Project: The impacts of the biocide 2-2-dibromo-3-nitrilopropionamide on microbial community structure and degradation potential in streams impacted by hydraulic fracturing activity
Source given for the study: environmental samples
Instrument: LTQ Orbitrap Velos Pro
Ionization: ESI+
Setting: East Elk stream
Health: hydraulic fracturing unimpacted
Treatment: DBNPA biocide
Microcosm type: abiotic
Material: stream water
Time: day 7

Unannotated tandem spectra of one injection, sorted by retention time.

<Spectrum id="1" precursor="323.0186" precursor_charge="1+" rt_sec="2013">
<mz>175.0021 223.0387 251.0339 295.0237 304.0240 305.0275 323.0186</mz>
<intensity>0.01 0.01 0.09 0.12 0.83 0.12 1.00</intensity>
</Spectrum>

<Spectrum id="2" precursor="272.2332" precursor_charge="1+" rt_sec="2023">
<mz>71.0496 71.8852 75.9682 75.9844 96.0181 148.8800 165.1022 187.8989 201.1022 223.0604 254.9317 255.1704</mz>
<intensity>0.03 0.03 0.03 0.03 0.04 0.03 0.15 0.04 0.04 0.04 0.06 1.00</intensity>
</Spectrum>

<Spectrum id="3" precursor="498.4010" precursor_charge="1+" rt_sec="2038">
<mz>336.2289 337.2127 354.2405 355.2227 371.3382 382.2350 454.3473 455.0329 455.3209 463.2913 481.1040 481.3023 481.3783 481.7337</mz>
<intensity>0.11 0.14 0.17 0.14 0.11 0.16 0.26 0.14 0.16 0.22 0.14 1.00 0.23 0.15</intensity>
</Spectrum>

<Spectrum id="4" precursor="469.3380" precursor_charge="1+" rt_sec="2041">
<mz>209.1649 226.1439 227.1471 227.1754 243.1703 353.2071 353.2910 354.2105 354.2945 424.3362 434.3208 451.3278 452.3314 469.3383</mz>
<intensity>0.11 0.14 0.04 0.05 0.09 0.21 0.07 0.13 0.04 0.05 0.08 0.26 1.00 0.10</intensity>
</Spectrum>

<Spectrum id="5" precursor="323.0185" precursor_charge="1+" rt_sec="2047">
<mz>175.0022 251.0339 295.0237 304.0240 305.0275 323.0186</mz>
<intensity>0.01 0.08 0.11 1.00 0.15 0.99</intensity>
</Spectrum>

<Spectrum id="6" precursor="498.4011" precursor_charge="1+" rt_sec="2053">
<mz>158.9586 161.8315 181.9487 247.1428 338.2165 355.2430 383.2390 453.3435 480.2910 480.3246 481.1011 481.2773 481.3382 495.8695</mz>
<intensity>0.06 0.07 0.06 0.07 0.10 0.10 0.21 1.00 0.15 0.14 0.12 0.09 0.17 0.07</intensity>
</Spectrum>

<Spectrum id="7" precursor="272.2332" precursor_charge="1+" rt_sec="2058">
<mz>79.0882 83.0236 133.0244 133.0439 148.1721 165.1027 175.8285 201.1023 205.0663 242.2451 254.1389 254.8685 254.9304 255.1704</mz>
<intensity>0.04 0.03 0.03 0.03 0.04 0.07 0.04 0.05 0.03 0.04 0.14 0.05 0.05 1.00</intensity>
</Spectrum>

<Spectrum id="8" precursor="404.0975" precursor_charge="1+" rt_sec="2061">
<mz>106.0332 122.1154 147.0672 209.8597 235.9275 248.1336 274.9431 305.0217 320.8126 359.0594 369.2159 385.2332 386.0838 386.2367</mz>
<intensity>0.05 0.05 0.05 0.05 0.05 0.05 0.07 0.06 0.05 0.52 0.05 0.14 0.08 1.00</intensity>
</Spectrum>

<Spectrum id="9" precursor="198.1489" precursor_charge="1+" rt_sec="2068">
<mz>85.0647 88.1120 110.0601 152.1435 154.1592 169.9303 170.1539 180.1384 198.1490</mz>
<intensity>0.07 0.09 0.03 0.21 0.02 0.01 1.00 0.36 0.02</intensity>
</Spectrum>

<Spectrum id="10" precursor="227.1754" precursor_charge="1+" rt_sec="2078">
<mz>64.9973 80.9218 89.9005 126.9776 127.0629 152.0279 157.9794 164.9319 209.2313 210.1682 224.1587</mz>
<intensity>0.03 0.02 0.03 0.03 0.03 0.03 0.03 0.02 0.03 1.00 0.03</intensity>
</Spectrum>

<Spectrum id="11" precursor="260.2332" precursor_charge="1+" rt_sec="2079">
<mz>60.0066 114.0912 120.0237 149.9880 170.0030 173.1199 179.0291 192.1208 210.1684 225.0686 228.1588 242.1388 242.1537 243.1424</mz>
<intensity>0.12 0.24 0.12 0.13 0.15 0.19 0.12 0.11 0.23 0.11 0.16 1.00 0.15 0.42</intensity>
</Spectrum>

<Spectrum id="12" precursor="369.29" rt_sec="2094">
<mz>209.1649 225.1597 226.1914 227.1754 253.1548 323.0380 325.2961 350.0661 351.0692 351.2753 369.2859</mz>
<intensity>0.18 0.04 0.02 0.08 0.28 0.02 0.02 0.23 1.00 0.16 0.34</intensity>
</Spectrum>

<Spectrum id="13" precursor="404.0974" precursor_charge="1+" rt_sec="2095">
<mz>116.1144 129.1129 171.8944 245.1859 246.1898 352.8617 353.2070 354.2108 359.0595 385.0832 385.2335 385.9605 386.0874 386.2367</mz>
<intensity>0.03 0.03 0.03 0.20 0.21 0.03 0.03 0.07 0.19 0.04 0.44 0.03 0.07 1.00</intensity>
</Spectrum>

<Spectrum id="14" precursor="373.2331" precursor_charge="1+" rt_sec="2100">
<mz>210.1489 227.1754 228.1594 245.1860 337.2121 338.2158 355.2226 356.2261 373.2332</mz>
<intensity>0.06 0.04 0.05 0.02 0.62 0.02 1.00 0.07 0.19</intensity>
</Spectrum>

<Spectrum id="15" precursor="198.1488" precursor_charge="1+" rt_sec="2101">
<mz>85.0647 88.1120 110.0601 152.1434 154.1591 170.1539 180.1383 181.1012 198.1489</mz>
<intensity>0.07 0.10 0.03 0.20 0.01 1.00 0.31 0.01 0.12</intensity>
</Spectrum>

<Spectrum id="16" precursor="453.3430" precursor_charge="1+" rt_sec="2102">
<mz>209.1653 210.1493 210.1685 226.1918 228.1598 326.2809 335.2450 336.2289 337.2323 343.3075 417.3237 435.3340 436.3373 453.3442</mz>
<intensity>0.19 0.06 0.01 0.10 0.01 0.02 0.02 0.20 0.02 0.03 0.04 1.00 0.30 0.85</intensity>
</Spectrum>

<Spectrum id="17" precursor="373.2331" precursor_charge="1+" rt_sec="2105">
<mz>337.2120 338.2157 355.2230 356.2264</mz>
<intensity>0.08 0.18 0.51 1.00</intensity>
</Spectrum>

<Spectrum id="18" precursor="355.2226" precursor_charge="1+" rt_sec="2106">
<mz>210.1489 227.1755 228.1594 337.2119 355.2227</mz>
<intensity>0.16 0.04 0.05 1.00 0.10</intensity>
</Spectrum>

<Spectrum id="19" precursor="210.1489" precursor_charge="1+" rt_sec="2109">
<mz>100.0757 100.1121 111.0441 112.0757 126.0914 128.0706 140.0707 147.1169 164.1435 166.1591 175.1119 182.1540 192.1384 210.1490</mz>
<intensity>0.08 0.12 0.31 0.10 0.08 0.68 0.29 0.05 0.08 0.05 0.04 1.00 0.30 0.46</intensity>
</Spectrum>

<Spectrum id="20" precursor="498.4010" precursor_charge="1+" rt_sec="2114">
<mz>241.1562 337.2164 354.2401 372.2506 382.2375 409.9741 454.3486 455.0323 455.3251 463.2916 481.1055 481.3043 482.1062 482.2854</mz>
<intensity>0.13 0.11 0.08 0.09 0.06 0.07 0.21 0.07 0.06 0.13 0.22 1.00 0.06 0.12</intensity>
</Spectrum>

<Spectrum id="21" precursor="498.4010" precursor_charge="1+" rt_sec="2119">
<mz>177.0477 181.1318 189.8675 240.9302 270.1030 337.2135 370.0453 371.2988 401.1763 449.0084 453.3451 480.2708 480.3286 481.3414</mz>
<intensity>0.05 0.05 0.05 0.05 0.05 0.06 0.05 0.05 0.06 0.06 1.00 0.14 0.92 0.21</intensity>
</Spectrum>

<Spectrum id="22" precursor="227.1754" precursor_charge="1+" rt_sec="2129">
<mz>51.0363 69.9642 71.9766 84.9526 100.1109 101.1156 107.0162 120.0236 123.9604 137.9619 150.1566 153.1964 210.1486 210.1682</mz>
<intensity>0.04 0.03 0.03 0.03 0.03 0.07 0.03 0.03 0.03 0.03 0.03 0.03 0.21 1.00</intensity>
</Spectrum>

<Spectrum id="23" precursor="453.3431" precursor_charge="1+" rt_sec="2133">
<mz>209.1663 210.1503 210.1696 226.1929 228.1609 326.2824 335.2466 336.2305 337.2339 343.3091 417.3257 435.3361 436.3394 453.3463</mz>
<intensity>0.19 0.06 0.01 0.11 0.01 0.02 0.02 0.20 0.03 0.03 0.05 1.00 0.30 0.93</intensity>
</Spectrum>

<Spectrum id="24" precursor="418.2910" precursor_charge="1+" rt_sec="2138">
<mz>192.1372 209.1649 210.1480 210.1682 211.1535 309.2528 310.2567 335.2437 336.2479 368.0769 373.0730 388.8464 400.3144 401.0759</mz>
<intensity>0.09 0.39 0.14 0.28 0.07 0.09 0.25 0.29 1.00 0.22 0.10 0.07 0.15 0.16</intensity>
</Spectrum>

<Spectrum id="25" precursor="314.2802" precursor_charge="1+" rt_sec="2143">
<mz>100.1121 117.1386 170.1540 198.1489 209.1649 210.1488 227.1755 296.2698 297.2166 297.2537 314.2802</mz>
<intensity>0.05 0.02 0.15 1.00 0.80 0.02 0.50 0.31 0.02 0.03 0.67</intensity>
</Spectrum>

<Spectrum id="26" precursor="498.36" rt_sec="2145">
<mz>209.1643 227.1751 244.2021 255.1706 336.2285 337.2123 354.2390 354.2754 371.3020 453.3441 463.3284 470.3704 480.3546 481.3389</mz>
<intensity>0.01 0.01 0.09 0.08 0.02 0.12 0.17 0.03 0.13 0.10 0.03 0.13 0.27 1.00</intensity>
</Spectrum>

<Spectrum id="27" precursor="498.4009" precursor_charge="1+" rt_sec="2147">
<mz>244.2030 245.2064 255.1715 337.2135 338.2170 354.2401 355.2433 372.2509 372.3068 464.3329 471.3752 481.3030 481.3602 482.3436</mz>
<intensity>0.06 0.04 0.04 0.07 0.07 0.07 0.10 0.05 0.10 0.04 0.12 0.06 0.25 1.00</intensity>
</Spectrum>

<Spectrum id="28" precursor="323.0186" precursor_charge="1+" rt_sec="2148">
<mz>175.0021 223.0391 251.0340 295.0238 304.0241 305.0276 323.0187</mz>
<intensity>0.01 0.01 0.11 0.13 0.92 0.17 1.00</intensity>
</Spectrum>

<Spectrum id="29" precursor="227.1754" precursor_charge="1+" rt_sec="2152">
<mz>100.1121 117.1386 127.0866 139.0866 209.1649 210.1681 213.1780 218.1701 227.1752</mz>
<intensity>0.16 0.05 0.02 0.02 1.00 0.03 0.11 0.03 0.01</intensity>
</Spectrum>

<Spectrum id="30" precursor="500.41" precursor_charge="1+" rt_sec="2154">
<mz>337.2109 338.2153 355.2403 356.2247 383.2372 386.3209 444.2908 455.2947 455.3484 456.3263 464.2955 482.3059 483.2919 483.3443</mz>
<intensity>0.08 0.19 0.12 0.06 0.18 0.11 0.07 0.07 0.07 0.21 0.17 1.00 0.10 0.19</intensity>
</Spectrum>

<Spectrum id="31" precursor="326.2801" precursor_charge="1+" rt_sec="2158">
<mz>100.1121 128.0707 147.1169 182.1540 182.1904 192.1384 199.2169 209.1649 210.1489 226.1914 227.1754 308.2696 309.2536 326.2801</mz>
<intensity>0.03 0.01 0.01 0.04 0.02 0.01 0.03 0.39 0.31 0.01 0.15 0.43 0.02 1.00</intensity>
</Spectrum>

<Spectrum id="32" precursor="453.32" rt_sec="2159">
<mz>209.1664 210.1504 226.1930 228.1609 326.2824 335.2465 336.2304 343.3091 417.3257 435.3361 436.3397</mz>
<intensity>0.14 0.05 0.08 0.01 0.02 0.01 0.17 0.02 0.04 1.00 0.08</intensity>
</Spectrum>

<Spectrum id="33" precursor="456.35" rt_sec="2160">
<mz>209.1649 210.1682 211.1522 211.1716 226.1914 227.1948 336.2280 337.2317 338.2343 419.3289 435.3332 437.3391 438.3419 456.3521</mz>
<intensity>0.16 0.19 0.05 0.08 0.05 0.06 0.03 0.10 0.16 0.07 0.04 1.00 0.10 0.95</intensity>
</Spectrum>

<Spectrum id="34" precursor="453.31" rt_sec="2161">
<mz>209.1651 210.1491 226.1916 228.1596 326.2805 335.2446 336.2284 343.3070 417.3231 435.3334 436.3370</mz>
<intensity>0.14 0.05 0.08 0.01 0.02 0.01 0.16 0.02 0.04 1.00 0.11</intensity>
</Spectrum>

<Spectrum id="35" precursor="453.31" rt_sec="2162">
<mz>209.1663 210.1503 226.1929 326.2825 335.2466 336.2304 343.3090 417.3255 435.3360 436.3404</mz>
<intensity>0.12 0.04 0.06 0.01 0.01 0.14 0.02 0.04 1.00 0.01</intensity>
</Spectrum>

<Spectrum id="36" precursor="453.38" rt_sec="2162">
<mz>209.1664 210.1503 226.1930 326.2825 335.2466 336.2305 343.3092 417.3256 435.3360</mz>
<intensity>0.13 0.04 0.06 0.01 0.01 0.14 0.02 0.03 1.00</intensity>
</Spectrum>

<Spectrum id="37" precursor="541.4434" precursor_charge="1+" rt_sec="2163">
<mz>201.1033 383.2392 450.3177 453.3461 455.3206 466.3132 468.3306 483.3197 485.3317 486.3387 496.3267 497.3550 523.1169 523.3348</mz>
<intensity>0.05 0.03 0.06 1.00 0.10 0.05 0.04 0.04 0.06 0.13 0.02 0.05 0.03 0.26</intensity>
</Spectrum>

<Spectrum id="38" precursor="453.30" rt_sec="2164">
<mz>209.1663 210.1503 226.1929 228.1609 326.2825 335.2465 336.2303 343.3091 417.3255 435.3359 436.3398</mz>
<intensity>0.13 0.04 0.07 0.01 0.01 0.01 0.15 0.02 0.03 1.00 0.03</intensity>
</Spectrum>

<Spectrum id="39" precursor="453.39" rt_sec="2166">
<mz>209.1648 210.1488 226.1913 326.2801 336.2279 343.3066 417.3224 435.3327</mz>
<intensity>0.12 0.03 0.05 0.01 0.12 0.02 0.03 1.00</intensity>
</Spectrum>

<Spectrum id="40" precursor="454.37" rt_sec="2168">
<mz>209.1663 210.1503 226.1929 228.1608 326.2824 335.2466 336.2303 343.3091 417.3256 435.3360 436.3394</mz>
<intensity>0.21 0.06 0.09 0.02 0.03 0.02 0.19 0.02 0.04 1.00 0.20</intensity>
</Spectrum>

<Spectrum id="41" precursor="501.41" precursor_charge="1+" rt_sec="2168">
<mz>210.1499 272.1982 337.2137 354.2407 382.2356 412.3196 439.3304 447.2991 454.3172 457.3409 465.3098 473.3354 483.3203 484.2521</mz>
<intensity>0.11 0.14 0.20 0.14 0.28 0.07 0.05 0.08 0.05 0.21 0.14 0.07 1.00 0.07</intensity>
</Spectrum>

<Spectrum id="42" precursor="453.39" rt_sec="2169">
<mz>209.1661 210.1501 226.1927 326.2822 336.2301 343.3087 417.3250 435.3354</mz>
<intensity>0.11 0.03 0.05 0.01 0.11 0.02 0.03 1.00</intensity>
</Spectrum>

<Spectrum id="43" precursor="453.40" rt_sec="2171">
<mz>209.1662 210.1501 226.1927 326.2821 336.2301 343.3087 417.3251 435.3355</mz>
<intensity>0.12 0.03 0.05 0.01 0.12 0.02 0.03 1.00</intensity>
</Spectrum>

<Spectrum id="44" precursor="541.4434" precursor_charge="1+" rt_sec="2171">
<mz>336.2195 440.3366 449.3145 451.3332 453.3475 454.3491 465.3139 467.3263 487.3420 497.3034 498.3525 507.2664 524.2205 524.3439</mz>
<intensity>0.08 0.08 0.07 0.12 0.19 1.00 0.09 0.08 0.07 0.16 0.09 0.12 0.08 0.34</intensity>
</Spectrum>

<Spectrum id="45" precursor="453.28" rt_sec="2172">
<mz>209.1661 210.1501 226.1927 326.2821 335.2462 336.2301 343.3087 417.3251 435.3355</mz>
<intensity>0.12 0.03 0.06 0.01 0.01 0.13 0.02 0.03 1.00</intensity>
</Spectrum>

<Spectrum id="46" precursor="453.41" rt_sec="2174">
<mz>209.1662 210.1502 226.1927 326.2820 335.2462 336.2302 343.3089 417.3252 435.3356</mz>
<intensity>0.12 0.03 0.05 0.01 0.01 0.11 0.02 0.03 1.00</intensity>
</Spectrum>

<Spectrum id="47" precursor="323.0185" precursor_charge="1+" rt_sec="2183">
<mz>175.0022 223.0389 251.0339 295.0237 304.0241 305.0275 323.0186</mz>
<intensity>0.01 0.01 0.14 0.19 0.66 0.14 1.00</intensity>
</Spectrum>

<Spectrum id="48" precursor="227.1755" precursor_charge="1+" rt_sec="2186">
<mz>100.1121 101.1154 117.1387 127.0866 139.0866 209.1649 210.1682 213.1779 227.1753</mz>
<intensity>0.32 0.01 0.10 0.05 0.07 1.00 0.05 0.03 0.06</intensity>
</Spectrum>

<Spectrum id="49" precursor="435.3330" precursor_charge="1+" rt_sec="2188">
<mz>182.1554 209.1665 210.1505 210.1698 226.1930 227.1966 228.1610 309.2560 335.2470 336.2306 337.2339 417.3257 418.3289 435.3362</mz>
<intensity>0.04 0.33 0.23 0.03 0.48 0.06 0.07 0.05 0.08 1.00 0.19 0.32 0.08 0.86</intensity>
</Spectrum>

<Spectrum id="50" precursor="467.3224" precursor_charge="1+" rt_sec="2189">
<mz>209.1649 210.1489 223.1441 227.1754 241.1548 336.2281 337.2121 340.2594 354.2388 355.2228 431.3017 449.3120 450.2965 467.3228</mz>
<intensity>0.02 0.05 0.01 0.02 0.02 0.07 0.20 0.02 0.20 0.02 0.04 1.00 0.03 0.07</intensity>
</Spectrum>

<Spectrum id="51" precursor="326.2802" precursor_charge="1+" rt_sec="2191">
<mz>100.1120 147.1169 182.1540 182.1904 192.1383 199.2170 209.1650 210.1490 226.1915 227.1755 308.2697 309.2172 309.2536 326.2803</mz>
<intensity>0.05 0.01 0.06 0.03 0.02 0.06 0.78 0.64 0.01 0.33 0.93 0.09 0.03 1.00</intensity>
</Spectrum>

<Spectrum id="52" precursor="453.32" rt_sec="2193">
<mz>209.1661 210.1501 226.1927 326.2821 335.2462 336.2301 343.3087 417.3252 435.3355 436.3398</mz>
<intensity>0.13 0.04 0.07 0.01 0.01 0.14 0.02 0.03 1.00 0.02</intensity>
</Spectrum>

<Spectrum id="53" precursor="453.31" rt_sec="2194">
<mz>209.1661 210.1501 226.1927 326.2821 335.2461 336.2300 343.3087 417.3251 435.3354 436.3393</mz>
<intensity>0.13 0.04 0.07 0.01 0.01 0.14 0.02 0.04 1.00 0.03</intensity>
</Spectrum>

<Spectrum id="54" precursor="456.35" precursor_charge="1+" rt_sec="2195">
<mz>209.1650 210.1489 210.1682 211.1521 211.1716 226.1914 227.1948 336.2281 337.2316 338.2344 419.3288 435.3333 437.3391 456.3521</mz>
<intensity>0.14 0.03 0.18 0.03 0.07 0.04 0.06 0.03 0.09 0.15 0.07 0.05 1.00 0.62</intensity>
</Spectrum>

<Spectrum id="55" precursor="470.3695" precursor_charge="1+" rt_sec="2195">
<mz>209.1649 226.1439 227.1471 243.1704 244.1737 338.2143 353.2071 354.2106 354.2374 355.2423 434.3208 452.0760 452.3316 453.3158</mz>
<intensity>0.04 0.05 0.05 0.06 0.05 0.03 0.03 0.09 0.03 0.05 0.10 0.03 1.00 0.07</intensity>
</Spectrum>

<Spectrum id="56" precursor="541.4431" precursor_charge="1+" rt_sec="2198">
<mz>201.1019 244.2016 298.1757 336.2288 337.2112 354.2385 397.2806 414.3069 453.3430 496.2552 506.3331 523.1118 523.3593 524.3434</mz>
<intensity>0.13 0.08 0.07 0.04 0.13 0.14 0.02 0.12 0.14 0.03 0.05 0.11 0.26 1.00</intensity>
</Spectrum>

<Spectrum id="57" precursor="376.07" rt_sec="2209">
<mz>321.0508 323.0184 331.0718 341.0292 349.0821 357.2289 358.2310 359.0398</mz>
<intensity>0.01 0.13 0.01 1.00 0.05 0.04 0.01 0.61</intensity>
</Spectrum>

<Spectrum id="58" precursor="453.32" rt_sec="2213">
<mz>209.1653 210.1493 226.1918 228.1598 326.2807 335.2450 336.2287 343.3074 417.3235 435.3338 436.3375</mz>
<intensity>0.14 0.04 0.07 0.01 0.02 0.01 0.16 0.02 0.04 1.00 0.05</intensity>
</Spectrum>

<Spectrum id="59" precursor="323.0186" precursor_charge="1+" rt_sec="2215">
<mz>175.0024 223.0389 251.0340 295.0237 304.0241 305.0276 323.0186</mz>
<intensity>0.01 0.01 0.13 0.18 0.31 0.05 1.00</intensity>
</Spectrum>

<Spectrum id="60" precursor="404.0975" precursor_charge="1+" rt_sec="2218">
<mz>106.8933 197.9994 208.9852 228.9375 280.2393 294.9920 340.2614 347.3227 363.9676 369.0033 386.9366 387.0977</mz>
<intensity>0.07 0.06 0.06 0.06 0.07 0.07 0.10 0.07 0.12 0.07 0.06 1.00</intensity>
</Spectrum>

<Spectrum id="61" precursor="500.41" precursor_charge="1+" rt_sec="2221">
<mz>186.7924 337.2130 338.2166 355.2414 372.2477 383.2375 409.9735 446.2845 455.3496 456.3243 464.2947 482.1084 482.3054 482.3549</mz>
<intensity>0.05 0.08 0.14 0.09 0.11 0.15 0.12 0.08 0.08 0.16 0.18 0.07 1.00 0.06</intensity>
</Spectrum>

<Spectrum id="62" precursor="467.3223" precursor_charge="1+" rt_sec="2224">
<mz>209.1649 210.1489 227.1754 241.1547 336.2282 337.2122 340.2594 354.2389 355.2229 431.3017 449.3120 450.2967 467.3231</mz>
<intensity>0.01 0.03 0.01 0.02 0.05 0.15 0.02 0.17 0.01 0.04 1.00 0.03 0.02</intensity>
</Spectrum>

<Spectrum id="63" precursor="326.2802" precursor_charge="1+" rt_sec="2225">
<mz>100.1121 147.1169 182.1541 182.1905 192.1385 199.2171 209.1650 210.1490 226.1911 227.1755 294.1897 308.2697 309.2537 326.2803</mz>
<intensity>0.05 0.02 0.06 0.03 0.02 0.06 0.91 0.79 0.03 0.39 0.08 1.00 0.04 0.79</intensity>
</Spectrum>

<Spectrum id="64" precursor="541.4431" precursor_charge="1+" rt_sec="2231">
<mz>145.8756 159.1703 201.1024 202.1059 236.1388 425.0090 432.0950 453.3433 455.3203 506.1063 523.1121 523.3339 524.3439 536.5294</mz>
<intensity>0.07 0.07 0.91 0.08 0.07 0.09 0.08 1.00 0.11 0.12 0.62 0.25 0.21 0.07</intensity>
</Spectrum>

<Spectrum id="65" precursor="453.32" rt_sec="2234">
<mz>209.1652 210.1492 226.1917 336.2286 343.3072 417.3233 435.3336</mz>
<intensity>0.11 0.03 0.05 0.11 0.02 0.03 1.00</intensity>
</Spectrum>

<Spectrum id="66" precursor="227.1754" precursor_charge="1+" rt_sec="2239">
<mz>51.0538 84.9984 94.0961 100.1121 101.1154 118.1420 128.0871 131.0390 164.1456 183.1954 186.0082 207.2141 210.1683 211.1711</mz>
<intensity>0.01 0.01 0.01 0.05 0.05 0.03 0.01 0.01 0.10 0.01 0.01 0.01 1.00 0.04</intensity>
</Spectrum>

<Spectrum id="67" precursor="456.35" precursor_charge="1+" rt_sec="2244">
<mz>209.1649 210.1682 211.1521 211.1716 226.1914 227.1949 337.2317 338.2344 419.3291 435.3332 436.3370 437.3392 438.3421 456.3523</mz>
<intensity>0.14 0.18 0.04 0.07 0.05 0.05 0.08 0.14 0.06 0.05 0.03 1.00 0.16 0.37</intensity>
</Spectrum>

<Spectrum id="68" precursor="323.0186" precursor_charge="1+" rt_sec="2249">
<mz>175.0024 223.0388 251.0339 295.0237 304.0241 305.0276 323.0186</mz>
<intensity>0.01 0.01 0.14 0.18 0.43 0.08 1.00</intensity>
</Spectrum>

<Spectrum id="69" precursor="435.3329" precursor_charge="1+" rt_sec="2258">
<mz>182.1544 209.1654 210.1493 226.1918 227.1952 228.1599 308.2702 309.2543 335.2451 336.2287 337.2322 417.3235 418.3267 435.3341</mz>
<intensity>0.03 0.33 0.21 0.51 0.04 0.06 0.02 0.04 0.08 1.00 0.12 0.39 0.06 0.23</intensity>
</Spectrum>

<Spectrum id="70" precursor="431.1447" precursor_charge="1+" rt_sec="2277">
<mz>159.0653 208.9533 210.9504 216.1231 217.1264 242.1390 255.1590 298.2018 318.9223 320.9192 332.1970 386.0871 413.0769 413.2279</mz>
<intensity>0.03 0.03 0.02 0.44 0.07 0.02 0.01 0.02 0.09 0.19 0.07 1.00 0.19 0.03</intensity>
</Spectrum>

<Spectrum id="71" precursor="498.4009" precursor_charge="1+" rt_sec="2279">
<mz>269.1859 323.1986 337.2135 341.2085 354.2393 355.2233 382.2354 453.3339 454.2958 454.3487 455.3234 481.1027 481.3038 481.3408</mz>
<intensity>0.09 0.14 0.18 0.09 0.11 0.10 0.11 0.08 0.07 0.49 0.09 0.08 0.75 1.00</intensity>
</Spectrum>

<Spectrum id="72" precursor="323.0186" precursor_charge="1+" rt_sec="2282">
<mz>175.0020 223.0391 251.0340 295.0237 304.0241 305.0276 323.0186</mz>
<intensity>0.01 0.01 0.14 0.19 0.39 0.08 1.00</intensity>
</Spectrum>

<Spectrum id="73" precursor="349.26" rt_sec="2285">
<mz>210.1489 227.1755 228.1594 245.1860 276.7278 277.2295 285.2411 321.0506 322.0347 331.2543 337.2124 340.2593 340.7610 343.3065</mz>
<intensity>0.07 0.06 0.04 0.02 0.38 0.10 0.04 0.06 0.03 0.05 0.03 1.00 0.47 0.06</intensity>
</Spectrum>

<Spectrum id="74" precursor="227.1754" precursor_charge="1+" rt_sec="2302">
<mz>58.0646 76.0159 82.0393 100.1122 100.8698 123.8819 164.1456 167.8138 184.1326 184.2142 186.1285 192.7716 210.1684 224.0623</mz>
<intensity>0.04 0.03 0.03 0.05 0.03 0.03 0.08 0.03 0.03 0.03 0.05 0.03 1.00 0.03</intensity>
</Spectrum>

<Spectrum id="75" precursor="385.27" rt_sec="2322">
<mz>193.1383 234.1779 302.1962 314.7124 334.7278 335.2296 350.0646 353.2069 362.7381 367.0647 367.0927 367.2207 368.0766 368.2534</mz>
<intensity>0.04 0.10 0.02 0.05 0.48 0.16 0.02 0.10 0.20 0.03 0.10 0.04 1.00 0.02</intensity>
</Spectrum>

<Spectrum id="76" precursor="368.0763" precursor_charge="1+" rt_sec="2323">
<mz>210.1490 242.1540 323.0391 337.2123 350.0662 351.0693</mz>
<intensity>0.01 0.02 0.01 0.11 0.54 1.00</intensity>
</Spectrum>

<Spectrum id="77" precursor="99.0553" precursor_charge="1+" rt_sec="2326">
<mz>51.9570 67.0624 68.0724 72.0682 72.0806</mz>
<intensity>0.06 0.07 0.07 1.00 0.15</intensity>
</Spectrum>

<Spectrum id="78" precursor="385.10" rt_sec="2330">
<mz>193.1382 234.1775 284.1860 302.1964 314.7116 334.7275 335.2293 350.0659 353.2072 367.0634 367.0923 367.2008 368.0765 376.2700</mz>
<intensity>0.05 0.15 0.03 0.03 0.04 0.60 0.20 0.05 0.27 0.03 0.14 0.03 1.00 0.07</intensity>
</Spectrum>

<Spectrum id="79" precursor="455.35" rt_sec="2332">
<mz>209.1649 210.1489 210.1682 211.1521 226.1914 227.1949 327.2837 336.2282 337.2316 344.3103 418.3257 436.3362 437.3391 455.3494</mz>
<intensity>0.17 0.04 0.16 0.04 0.06 0.05 0.03 0.07 0.17 0.02 0.06 1.00 0.04 0.76</intensity>
</Spectrum>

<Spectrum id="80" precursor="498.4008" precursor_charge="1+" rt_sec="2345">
<mz>210.1493 245.1861 255.1706 337.2124 353.2910 354.2755 355.2231 371.3020 453.3443 463.3282 471.3543 481.3390</mz>
<intensity>0.02 0.03 0.11 0.13 0.01 0.03 0.13 0.02 0.02 0.03 0.08 1.00</intensity>
</Spectrum>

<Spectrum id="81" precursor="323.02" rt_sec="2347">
<mz>175.0024 251.0339 295.0238 304.0240 305.0275 323.0186</mz>
<intensity>0.02 0.03 0.04 1.00 0.08 0.74</intensity>
</Spectrum>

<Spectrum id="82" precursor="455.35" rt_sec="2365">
<mz>209.1650 210.1489 210.1682 211.1522 226.1914 227.1948 327.2837 336.2282 337.2316 344.3101 418.3258 436.3363 437.3394 455.3496</mz>
<intensity>0.15 0.03 0.14 0.03 0.05 0.05 0.02 0.06 0.16 0.02 0.06 1.00 0.05 0.64</intensity>
</Spectrum>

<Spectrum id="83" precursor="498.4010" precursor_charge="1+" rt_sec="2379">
<mz>255.1703 337.2121 354.2398 354.2759 355.2225 382.2333 454.3483 463.2920 463.3307 471.3529 481.3022 481.3385 481.7335 482.3224</mz>
<intensity>0.08 0.21 0.06 0.04 0.10 0.04 0.06 0.03 0.04 0.07 0.15 1.00 0.03 0.11</intensity>
</Spectrum>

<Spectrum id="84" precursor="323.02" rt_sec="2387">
<mz>175.0023 251.0339 295.0237 304.0240 305.0275 323.0187</mz>
<intensity>0.02 0.03 0.04 1.00 0.11 0.62</intensity>
</Spectrum>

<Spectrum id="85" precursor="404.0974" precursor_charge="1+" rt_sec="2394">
<mz>204.1934 213.0092 265.3056 291.9846 363.9684 380.8407 381.9754 386.2539 386.2805 387.0981 387.2652 395.7763 396.2794 396.7695</mz>
<intensity>0.07 0.07 0.06 0.06 0.10 0.06 0.09 0.08 0.12 1.00 0.22 0.17 0.09 0.11</intensity>
</Spectrum>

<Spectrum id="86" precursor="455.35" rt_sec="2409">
<mz>209.1650 210.1489 210.1682 211.1522 226.1914 227.1948 327.2838 336.2282 337.2316 344.3103 418.3258 436.3362 437.3393 455.3496</mz>
<intensity>0.18 0.04 0.15 0.03 0.06 0.05 0.02 0.06 0.16 0.02 0.06 1.00 0.08 0.64</intensity>
</Spectrum>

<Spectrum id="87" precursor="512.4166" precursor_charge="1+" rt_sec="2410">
<mz>210.1485 255.1700 272.1967 337.2120 340.2588 354.2387 355.2227 382.2336 467.3226 468.3065 485.3330 495.0825 495.3177 502.7748</mz>
<intensity>0.09 0.05 0.30 0.92 0.05 0.37 0.31 1.00 0.34 0.58 0.12 0.15 0.36 0.09</intensity>
</Spectrum>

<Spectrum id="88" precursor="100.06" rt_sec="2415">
<mz>50.5294 51.0474 51.7128 52.1528 58.1728 59.4382 71.3563 72.0682 74.2469 81.1236 81.3985 83.0191 92.7339 96.4208</mz>
<intensity>0.06 0.08 0.07 0.07 0.06 0.06 0.07 1.00 0.06 0.07 0.05 0.06 0.07 0.07</intensity>
</Spectrum>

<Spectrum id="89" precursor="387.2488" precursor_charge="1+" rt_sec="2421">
<mz>210.1489 227.1755 228.1595 242.1752 259.2018 337.2121 355.2229 369.0797 369.2382</mz>
<intensity>0.02 0.04 0.03 0.03 0.02 0.40 0.32 0.02 1.00</intensity>
</Spectrum>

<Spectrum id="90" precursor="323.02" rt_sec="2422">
<mz>175.0024 251.0339 295.0238 304.0240 305.0276 323.0187</mz>
<intensity>0.02 0.05 0.06 1.00 0.12 0.72</intensity>
</Spectrum>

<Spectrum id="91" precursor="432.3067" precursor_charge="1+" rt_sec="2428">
<mz>148.8258 208.9533 210.9500 318.9222 320.9193 321.9232 322.9162 372.0679 373.1875 386.0873 387.0905 414.0619 414.1442 415.0654</mz>
<intensity>0.03 0.07 0.14 0.08 0.59 0.08 0.48 0.03 0.03 0.14 1.00 0.37 0.08 0.05</intensity>
</Spectrum>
